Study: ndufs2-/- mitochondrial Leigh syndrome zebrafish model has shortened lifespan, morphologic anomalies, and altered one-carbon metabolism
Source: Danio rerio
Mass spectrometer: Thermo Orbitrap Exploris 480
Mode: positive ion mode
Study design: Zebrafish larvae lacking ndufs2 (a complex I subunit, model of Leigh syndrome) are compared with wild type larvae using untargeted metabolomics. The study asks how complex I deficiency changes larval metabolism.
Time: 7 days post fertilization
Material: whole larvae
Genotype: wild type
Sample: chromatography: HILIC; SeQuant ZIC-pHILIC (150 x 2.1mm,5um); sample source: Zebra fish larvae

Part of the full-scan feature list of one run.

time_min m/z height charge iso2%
9.25 176.140 2.6e5 - -
9.25 335.012 1.4e5 - -
9.25 343.041 1.1e5 - -
9.25 121.068 1.1e5 - -
9.25 111.092 9.3e4 - -
9.25 894.184 8.2e4 - -
9.25 1137.285 7.7e4 - -
9.25 294.855 6.9e4 - -
9.27 242.642 8.5e5 - -
9.27 427.096 7.3e5 1 -
9.27 784.841 9.1e4 - -
9.27 396.833 9.0e4 - -
9.30 484.278 2.9e5 - -
9.30 278.881 1.6e5 - -
9.30 262.907 1.5e5 - -
9.30 946.408 1.2e5 - -
9.30 449.078 1.1e5 - -
9.30 262.140 9.8e4 - -
9.30 285.070 7.9e4 - -
9.30 174.896 7.8e4 - -
9.30 1133.083 7.1e4 - -
9.32 186.017 4.7e5 - -
9.32 205.155 4.4e5 - -
9.32 158.922 2.2e5 - -
9.32 179.064 1.3e5 - -
9.32 346.125 8.0e4 - -
9.32 207.999 7.1e4 - -
9.34 315.081 1.2e6 1 -
9.34 198.028 5.6e5 - -
9.34 133.080 2.7e5 - -
9.34 142.948 2.4e5 - -
9.34 243.144 1.9e5 - -
9.34 87.044 1.5e5 - -
9.34 290.147 1.2e5 - -
9.34 331.055 1.0e5 - -
9.34 186.035 9.5e4 - -
9.37 346.042 3.4e5 - -
9.37 627.001 3.3e5 - -
9.37 195.123 2.7e5 - -
9.37 403.133 1.7e5 - -
9.37 151.116 7.7e4 - -
9.37 87.055 6.5e4 - -
9.39 589.045 1.2e6 1 -
9.39 426.992 9.0e5 1 -
9.39 611.027 4.7e5 1 -
9.39 605.019 4.3e5 1 -
9.39 442.966 3.1e5 - -
9.39 574.129 3.0e5 1 -
9.39 97.029 2.7e5 - -
9.39 112.051 2.6e5 - -
9.39 362.016 1.6e5 - -
9.39 567.063 1.2e5 - -
9.39 596.111 1.1e5 - -
9.39 227.067 1.1e5 - -
9.39 307.033 1.0e5 - -
9.39 274.972 6.9e4 - -
9.42 422.037 1.2e6 1 -
9.42 100.112 1.1e6 - -
9.42 809.013 3.9e5 - -
9.42 708.083 1.4e5 - -
9.42 97.028 1.2e5 - -
9.42 177.087 8.8e4 - -
9.42 102.092 6.5e4 - -
9.44 263.088 1.1e6 - -
9.44 283.020 8.1e5 - -
9.44 665.040 3.3e5 - -
9.44 130.159 3.0e5 - -
9.44 445.140 2.7e5 - -
9.44 1031.259 2.0e5 - -
9.44 128.071 1.7e5 - -
9.44 647.030 1.5e5 - -
9.44 305.002 1.5e5 - -
9.44 152.057 1.2e5 - -
9.44 1030.532 1.2e5 - -
9.44 849.076 1.1e5 - -
9.44 320.976 1.1e5 - -
9.44 672.410 9.5e4 - -
9.46 261.038 8.8e5 - -
9.46 436.139 5.8e5 - -
9.46 912.007 5.2e5 - -
9.46 538.084 3.8e5 - -
9.46 418.129 2.6e5 - -
9.46 1074.061 2.5e5 - -
9.46 946.240 2.0e5 - -
9.46 298.993 1.9e5 - -
9.46 790.016 1.8e5 - -
9.46 180.087 8.7e4 - -
9.46 292.983 8.5e4 - -
9.46 628.886 7.4e4 - -
9.49 278.064 1.0e6 - -
9.49 127.039 1.0e6 - -
9.49 207.006 9.3e5 - -
9.49 98.984 6.1e5 - -
9.49 532.971 3.7e5 - -
9.49 195.123 3.0e5 - -
9.49 1096.029 2.6e5 1 -
9.49 725.927 2.0e5 - -
9.49 187.127 1.9e5 - -
9.49 811.986 1.8e5 - -
9.49 109.029 1.6e5 - -
9.49 136.112 1.5e5 - -
9.49 573.997 1.4e5 - -
9.49 242.285 1.2e5 - -
9.49 300.202 1.1e5 - -
9.49 846.294 1.0e5 - -
9.51 790.004 1.5e6 1 12
9.51 768.034 8.7e5 1 -
9.51 511.011 3.1e5 - -
9.51 684.204 2.5e5 - -
9.51 592.010 2.3e5 - -
9.51 172.153 1.9e5 - -
9.51 228.233 1.6e5 - -
9.51 221.018 1.5e5 - -
9.51 134.118 1.4e5 - -
9.51 772.275 1.1e5 - -
9.51 686.201 1.0e5 - -
9.53 508.016 1.2e6 1 -
9.53 136.061 4.7e5 - -
9.53 115.219 3.4e5 - -
9.53 1156.916 3.1e5 1 -
9.53 508.023 2.9e5 - -
9.53 571.015 1.8e5 - -
9.53 1130.384 1.6e5 - -
9.53 203.007 1.5e5 - -
9.53 610.185 1.3e5 - -
9.53 1135.950 1.3e5 - -
9.53 629.078 1.2e5 - -
9.53 222.055 1.1e5 - -
9.53 588.027 1.0e5 - -
9.53 313.144 9.3e4 - -
9.53 1154.894 9.2e4 - -
9.53 562.846 6.7e4 - -
9.56 277.104 4.8e5 - -
9.56 525.031 3.5e5 - -
9.56 649.023 3.0e5 - -
9.56 670.993 2.4e5 - -
9.56 381.151 2.1e5 - -
9.56 226.776 1.5e5 - -
9.56 98.975 1.2e5 - -
9.56 82.537 1.2e5 - -
9.56 206.078 1.1e5 - -
9.56 1045.082 1.1e5 - -
9.56 758.223 8.3e4 - -
9.58 547.000 1.4e6 1 13
9.58 545.951 1.3e6 1 -
9.58 201.072 1.3e6 1 13
9.58 532.974 9.5e5 1 -
9.58 158.013 8.3e5 - -
9.58 567.929 7.9e5 1 22
9.58 1074.917 4.8e5 1 16
9.58 588.015 4.5e5 - -
9.58 574.001 4.5e5 1 -
9.58 348.071 4.1e5 - -
9.58 112.778 3.1e5 - -
9.58 547.984 3.0e5 - -
9.58 652.006 2.8e5 1 -
9.58 649.973 2.8e5 - -
9.58 601.953 2.5e5 - -
9.58 127.002 2.4e5 - -
9.58 652.990 2.3e5 1 60
9.58 643.928 2.3e5 - -
9.58 176.023 1.9e5 - -
9.58 606.371 1.9e5 - -
9.58 668.968 1.9e5 - -
9.58 566.057 1.7e5 - -
9.58 737.996 1.6e5 - -
9.58 232.083 1.5e5 - -
9.58 719.040 1.3e5 - -
9.58 1118.961 1.2e5 1 -
9.58 218.985 1.1e5 - -
9.58 132.494 1.0e5 - -
9.58 654.970 9.8e4 - -
9.58 565.994 9.2e4 - -
9.61 199.039 1.3e6 1 -
9.61 410.027 8.0e5 - -
9.61 166.052 7.3e5 - -
9.61 142.035 7.0e5 1 11
9.61 184.063 6.4e5 - -
9.61 1076.950 6.4e5 1 32
9.61 622.020 5.9e5 1 -
9.61 633.996 4.6e5 1 -
9.61 604.988 4.1e5 - -
9.61 124.025 3.8e5 - -
9.61 1134.948 3.1e5 - -
9.61 1117.977 2.7e5 1 37
9.61 628.004 2.3e5 - -
9.61 1047.955 2.2e5 2 -
9.61 94.045 2.2e5 - -
9.61 224.088 2.1e5 - -
9.61 560.927 2.1e5 - -
9.61 164.067 1.8e5 - -
9.61 592.969 1.7e5 - -
9.61 1025.986 1.7e5 - -
9.61 629.974 1.5e5 - -
9.61 217.050 1.4e5 - -
9.61 651.047 1.3e5 - -
9.61 123.041 1.3e5 - -
9.61 127.001 1.1e5 - -
9.61 563.924 1.1e5 - -
9.61 102.034 1.1e5 - -
9.63 508.014 1.3e6 - -
9.63 545.960 1.3e6 1 -
9.63 1052.947 6.5e5 - -
9.63 160.046 4.7e5 - -
9.63 961.745 4.2e5 - -
9.63 591.983 2.2e5 - -
9.63 570.985 1.8e5 - -
9.63 589.995 1.4e5 - -
9.63 1080.921 1.3e5 1 -
9.63 185.092 8.6e4 - -
9.63 115.331 7.8e4 - -
9.65 230.248 1.3e5 - -
9.68 104.107 1.5e6 - -
9.68 1047.901 1.1e5 - -
9.70 86.097 9.2e5 - -
9.70 270.149 4.2e5 - -
9.70 375.115 3.7e5 - -
9.70 946.073 3.0e5 - -
9.70 290.099 2.6e5 - -
9.70 1153.792 1.5e5 - -
9.70 375.225 1.0e5 - -
9.70 186.078 9.7e4 - -
9.70 150.059 7.9e4 - -
9.70 129.066 7.0e4 - -
9.73 887.996 3.6e5 - -
9.73 567.971 1.4e5 - -
9.75 100.112 1.2e6 - -
9.75 132.066 8.9e5 - -
9.75 243.073 5.6e5 - -
9.75 340.082 3.0e5 - -
9.75 649.932 2.0e5 - -
9.75 235.028 1.0e5 - -
9.75 144.066 9.6e4 - -
9.75 781.020 9.2e4 - -
9.75 256.176 8.3e4 - -
9.75 247.094 7.6e4 - -
9.75 146.118 7.0e4 - -
9.77 573.937 1.1e5 - -
9.77 87.044 1.0e5 - -
9.77 169.098 8.2e4 - -
9.77 223.075 6.5e4 - -
9.80 171.150 1.5e6 - -
9.80 307.084 8.9e5 2 -
9.80 1031.806 6.6e5 - -
9.80 1142.125 5.3e5 1 22
9.80 408.108 3.6e5 1 -
9.80 1048.994 1.9e5 - -
9.80 192.051 1.7e5 - -
9.80 945.822 1.7e5 - -
9.80 888.459 1.2e5 - -
9.80 584.859 1.1e5 - -
9.80 945.656 1.1e5 3 -
9.80 165.114 1.0e5 - -
9.80 158.154 1.0e5 - -
9.80 82.676 8.4e4 - -
9.80 622.036 8.4e4 - -
9.82 1120.157 9.3e5 1 9
9.82 262.051 9.0e5 - -
9.82 268.133 6.2e5 1 -
9.82 484.118 5.2e5 1 -
9.82 962.497 1.5e5 - -
9.82 766.066 1.3e5 - -
9.84 100.112 1.2e6 1 -
9.84 651.116 6.1e5 1 17
9.84 122.082 2.7e5 - -
9.84 208.170 2.3e5 - -
9.84 331.055 1.9e5 - -
9.84 887.842 1.5e5 - -
9.84 1154.795 1.5e5 - -
9.84 637.118 1.1e5 - -
9.84 96.045 1.1e5 - -
9.84 333.170 1.1e5 - -
9.84 344.110 1.0e5 - -
9.84 194.103 9.7e4 - -
9.84 1164.108 8.1e4 - -
9.84 340.029 6.9e4 - -
9.84 669.080 6.6e4 - -
9.87 265.112 9.7e5 1 6
9.87 673.098 1.7e5 - -
9.87 613.144 1.6e5 - -
9.87 538.128 1.0e5 - -
9.87 186.124 1.0e5 - -
9.87 200.184 8.7e4 - -
9.87 177.087 8.6e4 - -
9.87 116.107 7.2e4 - -
9.89 210.080 4.4e5 - -
9.89 657.124 2.8e5 1 -
9.89 403.133 2.3e5 - -
9.89 136.097 2.0e5 - -
9.89 239.149 1.9e5 - -
9.89 174.128 1.8e5 - -
9.89 945.740 1.8e5 - -
9.89 214.091 1.8e5 - -
9.89 1049.996 1.5e5 - -
9.89 250.052 1.5e5 - -
9.89 556.139 1.3e5 - -
9.89 180.087 1.0e5 - -
9.89 760.587 1.0e5 - -
9.89 1135.488 9.9e4 - -
9.89 144.048 9.1e4 - -
9.89 873.375 8.6e4 - -
9.89 399.145 8.0e4 - -
9.89 846.294 7.0e4 - -
9.89 285.070 6.8e4 - -
9.92 671.915 9.6e4 - -
9.92 331.154 7.9e4 - -
9.92 888.536 6.6e4 - -
9.92 148.080 6.5e4 - -
9.94 590.091 1.8e5 - -
9.96 404.026 2.4e5 - -
9.96 589.911 1.1e5 - -
9.99 551.968 3.5e5 1 -
9.99 176.140 3.2e5 - -
9.99 567.942 2.3e5 - -
9.99 124.087 1.5e5 - -
9.99 153.064 1.0e5 - -
9.99 1032.262 8.7e4 - -
9.99 230.141 8.5e4 - -
9.99 283.176 8.3e4 - -
9.99 589.953 8.0e4 - -
9.99 181.109 7.2e4 - -
9.99 573.950 7.0e4 - -
10.01 277.104 1.9e5 - -
10.01 142.948 1.4e5 - -
10.01 158.922 1.2e5 - -
10.01 180.904 8.6e4 - -
10.01 589.924 8.5e4 - -
10.01 144.928 7.9e4 - -
10.01 259.093 7.2e4 - -
10.04 868.141 9.5e4 - -
10.06 230.965 1.4e5 - -
10.06 246.939 9.0e4 - -
10.06 115.063 8.5e4 - -
10.08 715.967 7.6e4 - -
10.11 467.998 6.8e4 - -
10.13 263.088 7.8e5 1 -
10.13 235.093 1.3e5 - -
10.13 328.932 1.1e5 - -
10.13 665.910 9.4e4 - -
10.13 344.906 9.2e4 - -
10.16 327.081 4.5e5 1 -
10.16 343.055 4.1e5 - -
10.16 208.983 3.1e5 - -
10.16 215.081 2.1e5 - -
10.16 214.091 1.6e5 - -
10.16 245.077 1.1e5 - -
10.16 694.423 7.4e4 - -
10.16 224.957 6.7e4 - -
10.18 305.099 1.5e6 1 -
10.18 627.941 6.3e5 1 17
10.18 187.001 4.1e5 - -
10.18 257.933 1.5e5 - -
10.18 144.982 1.4e5 - -
10.18 252.978 1.2e5 - -
10.18 649.923 9.8e4 - -
10.18 224.042 9.8e4 - -
10.18 164.009 9.3e4 - -
10.18 176.962 8.5e4 - -
10.18 146.981 8.0e4 - -
10.18 221.008 7.0e4 - -
10.18 429.013 6.8e4 - -
10.18 202.998 6.7e4 - -
10.20 158.913 5.6e5 - -
10.20 174.887 2.6e5 - -
10.20 249.072 1.6e5 - -
10.20 137.983 1.2e5 - -
10.20 250.988 1.2e5 - -
10.20 220.916 1.1e5 - -
10.20 236.890 9.9e4 - -
10.20 450.889 6.7e4 - -
10.20 240.907 6.5e4 - -
10.23 278.863 6.7e5 - -
10.23 142.939 6.5e5 - -
10.23 294.836 3.2e5 - -
10.23 481.989 6.8e4 - -
10.23 534.736 6.7e4 - -
10.25 444.033 1.2e6 1 -
10.25 606.086 8.7e5 1 4
10.25 262.889 4.5e5 - -
10.25 398.812 2.6e5 - -
10.25 207.156 2.4e5 - -
10.25 377.002 1.8e5 - -
10.25 414.786 1.7e5 - -
10.25 152.057 1.5e5 - -
10.25 382.838 1.2e5 - -
10.25 509.265 7.6e4 - -
10.25 206.156 7.2e4 - -
10.28 355.020 8.9e5 1 -
10.28 628.068 2.2e5 - -
10.28 466.015 1.2e5 - -
10.28 650.050 9.0e4 - -
10.28 392.976 8.4e4 - -
10.28 329.039 8.2e4 - -
10.28 644.042 7.9e4 - -
10.28 206.149 7.7e4 - -
10.28 300.844 6.8e4 - -
10.30 160.061 2.3e5 - -
10.30 291.083 2.2e5 - -
10.30 206.651 1.6e5 - -
10.30 313.065 1.4e5 - -
